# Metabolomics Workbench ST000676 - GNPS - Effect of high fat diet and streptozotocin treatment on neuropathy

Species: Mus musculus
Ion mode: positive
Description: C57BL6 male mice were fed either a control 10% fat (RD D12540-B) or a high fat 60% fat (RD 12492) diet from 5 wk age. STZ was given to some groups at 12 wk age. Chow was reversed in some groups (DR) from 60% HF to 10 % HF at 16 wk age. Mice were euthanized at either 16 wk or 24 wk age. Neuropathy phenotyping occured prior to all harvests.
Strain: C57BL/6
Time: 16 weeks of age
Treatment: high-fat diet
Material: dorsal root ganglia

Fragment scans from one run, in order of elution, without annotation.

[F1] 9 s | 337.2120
mz,intensity
59.0611,100
279.0839,6

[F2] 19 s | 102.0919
mz,intensity
60.0454,100
60.0817,18
102.0887,90

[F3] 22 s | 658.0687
mz,intensity
230.0490,19
285.0443,28
336.0527,29
338.0517,100
340.0477,31
393.0478,22
444.0541,46
446.0490,48
497.0489,32
497.0709,37
499.0513,67
552.0620,24
605.0596,21
640.2375,19

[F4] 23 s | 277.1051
mz,intensity
112.8926,100
136.9366,6

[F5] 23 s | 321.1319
mz,intensity
112.8951,14
114.8927,5
136.9381,2
138.9380,11
140.9366,6
220.9396,6
222.9365,3
222.9910,2
236.9155,1
238.8799,1
238.9109,4
244.7910,2
246.7833,7
321.1304,100

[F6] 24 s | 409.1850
mz,intensity
112.8958,13
114.8933,29
136.9397,9
138.9383,3
210.8739,4
212.8696,16
234.9168,5
236.9174,2
268.8311,3
308.8488,9
310.8471,64
409.1817,100

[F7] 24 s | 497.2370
mz,intensity
136.9397,86
218.9428,68
234.9169,47
300.9460,33
316.9213,100
332.8931,24
398.9237,34
414.8979,7
497.2343,68

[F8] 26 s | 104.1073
mz,intensity
58.0668,19
59.0750,1
59.9000,1
60.0836,23
104.1085,100

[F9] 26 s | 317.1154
mz,intensity
136.9401,100
218.9436,49
234.9176,23
317.1153,21

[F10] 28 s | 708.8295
mz,intensity
136.9374,17
218.9422,14
234.9183,32
316.9213,32
332.8959,41
414.8936,25
425.1364,15
430.8755,14
512.8754,65
528.8492,26
550.8392,8
610.8486,100
648.7934,8
708.8282,91

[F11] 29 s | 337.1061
mz,intensity
59.0630,3
136.9376,5
138.9376,7
176.8741,3
178.8715,4
194.8923,3
236.9154,7
238.9111,5
255.0203,5
255.1087,5
292.2006,12
320.1965,56
320.2355,5
337.1040,100

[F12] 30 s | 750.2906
mz,intensity
364.1186,100
425.1333,23
750.2910,28

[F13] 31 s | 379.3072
mz,intensity
88.1129,33
209.1293,5
281.1565,3
292.2042,3
294.2018,4
296.9306,5
304.1921,3
304.2072,6
305.1997,3
330.2123,3
344.2329,8
362.1227,21
362.2434,18
379.3063,100

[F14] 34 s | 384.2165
mz,intensity
59.0629,19
88.1116,2
137.0562,1
137.1322,1
149.1273,1
177.1322,1
288.9407,1
302.1407,4
324.0901,1
343.1360,1
349.1890,1
367.2168,3
367.2571,5
384.2167,100

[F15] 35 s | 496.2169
mz,intensity
398.2401,12
414.2137,100
496.2176,12

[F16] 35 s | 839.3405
mz,intensity
425.1355,33
453.1667,100
463.3639,13
464.3656,17
839.3378,25

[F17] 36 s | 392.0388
mz,intensity
149.0224,18
150.0284,7
256.2639,4
263.0233,8
279.1688,4
291.1986,6
293.1479,6
308.1936,3
374.2389,5
374.2601,3
375.1453,3
375.2426,22
375.2589,10
376.2572,100

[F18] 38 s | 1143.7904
mz,intensity
376.2593,46
393.2860,86
751.5112,30
768.5385,100
1143.7922,30

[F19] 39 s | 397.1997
mz,intensity
119.0866,30
133.0671,3
379.2509,5
379.2705,15
380.2684,100
397.2033,58

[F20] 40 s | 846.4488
mz,intensity
119.0851,9
281.1379,5
415.2111,100
432.2368,48
846.4407,32

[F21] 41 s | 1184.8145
mz,intensity
434.3112,100
809.5602,54
1184.8129,37

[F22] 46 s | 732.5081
mz,intensity
318.2994,100
357.3326,4
415.2107,6
437.1893,4
453.1669,43
454.1702,69

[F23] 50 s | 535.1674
mz,intensity
437.1998,6
453.1670,100
475.1508,16
535.1702,31

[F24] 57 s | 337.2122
mz,intensity
59.0636,100
159.0791,4
187.0697,6
277.1677,5
279.0871,3
320.0904,3
337.2131,91

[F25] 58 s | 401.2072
mz,intensity
59.0620,42
88.1119,17
89.1157,7
240.1326,2
256.9766,1
296.9513,2
341.0994,3
341.2170,4
365.1410,2
366.2545,3
383.3121,2
383.3328,4
384.2786,4
401.2059,100

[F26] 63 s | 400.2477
mz,intensity
88.0745,3
88.1125,100
187.1119,6
199.0770,5
239.1246,4
299.1567,13
300.1636,10
313.2887,6
318.1234,8
340.2284,3
365.3122,10
382.3264,5
383.3206,7

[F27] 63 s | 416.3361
mz,intensity
85.0312,5
88.1120,2
119.0865,10
120.0901,7
144.1051,2
281.1452,2
319.2999,1
339.2489,2
343.1264,3
381.3061,2
398.2841,7
399.2015,2
399.2527,13
416.3376,100

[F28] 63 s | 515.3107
mz,intensity
59.0595,4
59.0654,7
515.3157,100

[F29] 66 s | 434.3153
mz,intensity
59.0604,10
88.1144,3
119.0865,3
135.1111,2
168.1562,1
376.2643,1
376.2856,1
376.2971,4
376.3142,2
417.2311,17
434.3099,100

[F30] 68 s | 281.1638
mz,intensity
65.0415,3
121.0271,4
149.0234,56
150.0264,69
151.0280,100
206.0886,8
207.0900,17
245.2258,3
263.1909,3
263.2340,4
281.1663,31
